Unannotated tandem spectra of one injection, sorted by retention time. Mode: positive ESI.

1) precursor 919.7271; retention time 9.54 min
strong (>30%): 884.7720 919.7308
medium (5-30%): 601.5170 602.5203 604.5354
weak (<5%): 599.5031 600.5041 603.5323 866.7666 902.7821

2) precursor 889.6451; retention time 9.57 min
strong (>30%): 195.0364 576.5021 616.4973 872.7341
medium (5-30%): 575.5036 578.5164 589.4796 590.4780 592.4965 615.4998

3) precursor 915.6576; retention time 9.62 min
strong (>30%): 195.0362 616.4990 898.7525
medium (5-30%): 578.5189 602.5204 604.5361 614.4829 615.4975 618.5132 880.7468

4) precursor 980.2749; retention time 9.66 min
strong (>30%): 355.0705 429.0883 503.1072 980.2720
medium (5-30%): 221.0852 281.0520 295.1043 341.0186 415.0372 963.2482

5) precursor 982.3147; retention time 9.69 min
strong (>30%): 221.0845 281.0514 355.0697 357.0678 429.0878 430.0892 431.0859 503.1061 504.1077 505.1048

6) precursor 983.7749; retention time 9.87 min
strong (>30%): 983.7789
medium (5-30%): 789.6191
weak (<5%): 59.0636 195.0367 429.3719 797.6423 901.7189 923.6478 923.6899 939.6785

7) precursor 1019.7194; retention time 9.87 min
strong (>30%): 195.0356 1019.7291
medium (5-30%): 1002.6368
weak (<5%): 116.9698 671.5359 674.5248 1002.8276

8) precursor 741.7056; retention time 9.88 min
strong (>30%): 467.4069 468.4116 496.4441 524.4742 552.5045
medium (5-30%): 439.3792 440.3806 495.4405 523.4717 551.5038

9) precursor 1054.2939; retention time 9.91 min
strong (>30%): 355.0698 1054.2904
medium (5-30%): 221.0850 281.0517 341.0186 415.0369 429.0885 503.1066 577.1261 1037.2677

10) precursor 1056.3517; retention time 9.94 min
strong (>30%): 221.0848 281.0514 355.0701 356.0713 357.0686 429.0885 431.0876 503.1070 505.1047 1039.2650

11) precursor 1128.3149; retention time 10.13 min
strong (>30%): 429.0882 1128.3088
medium (5-30%): 221.0850 281.0516 295.1036 341.0185 355.0699 503.1077 1111.2858
weak (<5%): 577.1257

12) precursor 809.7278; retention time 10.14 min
strong (>30%): 809.7294
medium (5-30%): 59.0636 495.4411 521.4539 549.4866 577.5156
weak (<5%): 184.0748 523.4698 551.5015 564.5057

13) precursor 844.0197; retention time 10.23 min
strong (>30%): 523.4744 547.4631 551.5172 571.4617 577.5162 578.5201 599.5013 632.0038
medium (5-30%): 545.4609 630.9996

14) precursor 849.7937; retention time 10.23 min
strong (>30%): 549.4799 550.4865 551.4932 552.4968 575.4946 576.4998 577.5084 578.5115 603.5243 604.5278

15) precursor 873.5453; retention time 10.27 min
strong (>30%): 573.4864 574.4894 575.5002 576.5033 578.5206 599.5009 600.5042 602.5200 856.7432
medium (5-30%): 601.5190

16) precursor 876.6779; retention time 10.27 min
strong (>30%): 575.4998 576.5022 577.5081 578.5124 579.5157 601.5074 602.5142 603.5153 859.7519
medium (5-30%): 600.5071

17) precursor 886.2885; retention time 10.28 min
strong (>30%): 581.8332 613.8914 886.2960
medium (5-30%): 563.4992 564.5029 588.5038 867.8335 868.8489 869.7388 878.7315

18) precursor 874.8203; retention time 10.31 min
strong (>30%): 574.4908 575.4977 576.5051 577.5087 578.5207 579.5243 600.5056 601.5092 857.7480
medium (5-30%): 599.5023

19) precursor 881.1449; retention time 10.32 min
strong (>30%): 574.4941 575.4976 576.5057 577.5115 578.5259 579.5241 599.5007 600.5012 601.5109
medium (5-30%): 603.5414

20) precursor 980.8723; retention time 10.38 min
strong (>30%): 100.1132 786.5958 822.7617
medium (5-30%): 221.0874 355.0688 576.5040 577.5155 602.5406 637.4724 963.8904

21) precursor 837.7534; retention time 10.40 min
strong (>30%): 837.7644
medium (5-30%): 537.4875 538.4919 563.5020 564.5059 578.5212
weak (<5%): 59.0629 550.4882 577.5153 592.5369

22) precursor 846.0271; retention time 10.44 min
strong (>30%): 369.3526 546.5566 547.4731 549.4762 549.5027 573.4852 575.4913 601.4977 787.6046 828.8034

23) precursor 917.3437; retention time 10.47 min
strong (>30%): 612.8834 613.8910 917.3426
medium (5-30%): 611.8801 614.8948

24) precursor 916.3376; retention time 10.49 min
strong (>30%): 611.8790 612.8862 613.8923 916.3379
medium (5-30%): 610.8731
weak (<5%): 614.8951

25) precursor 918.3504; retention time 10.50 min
strong (>30%): 613.8898 918.3491
medium (5-30%): 612.8857 614.8976
weak (<5%): 611.8901

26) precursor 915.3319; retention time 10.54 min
strong (>30%): 610.8748 611.8801 915.3342
medium (5-30%): 612.8858 613.8919
weak (<5%): 59.0638 609.8669

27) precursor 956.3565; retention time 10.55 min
strong (>30%): 956.3592
medium (5-30%): 59.0633 100.1136 939.8020
weak (<5%): 578.5217 603.5281 673.5212 762.6130 920.8586 953.7672

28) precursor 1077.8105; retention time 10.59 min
strong (>30%): 195.0356 883.7556 1077.7947
medium (5-30%): 850.7897 882.7550
weak (<5%): 116.9682 855.7439 876.7927 877.8102 881.7389

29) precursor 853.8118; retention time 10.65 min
strong (>30%): 552.5057 553.5097 554.5142 578.5233 579.5256 580.5293
medium (5-30%): 551.4980 577.5190
weak (<5%): 608.5648

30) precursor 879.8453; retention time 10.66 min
strong (>30%): 578.5226 579.5266 580.5300 604.5392 605.5422 606.5460
medium (5-30%): 577.5166 581.5407 603.5350 862.7847

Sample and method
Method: positive mode
Run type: pooled QC
Study: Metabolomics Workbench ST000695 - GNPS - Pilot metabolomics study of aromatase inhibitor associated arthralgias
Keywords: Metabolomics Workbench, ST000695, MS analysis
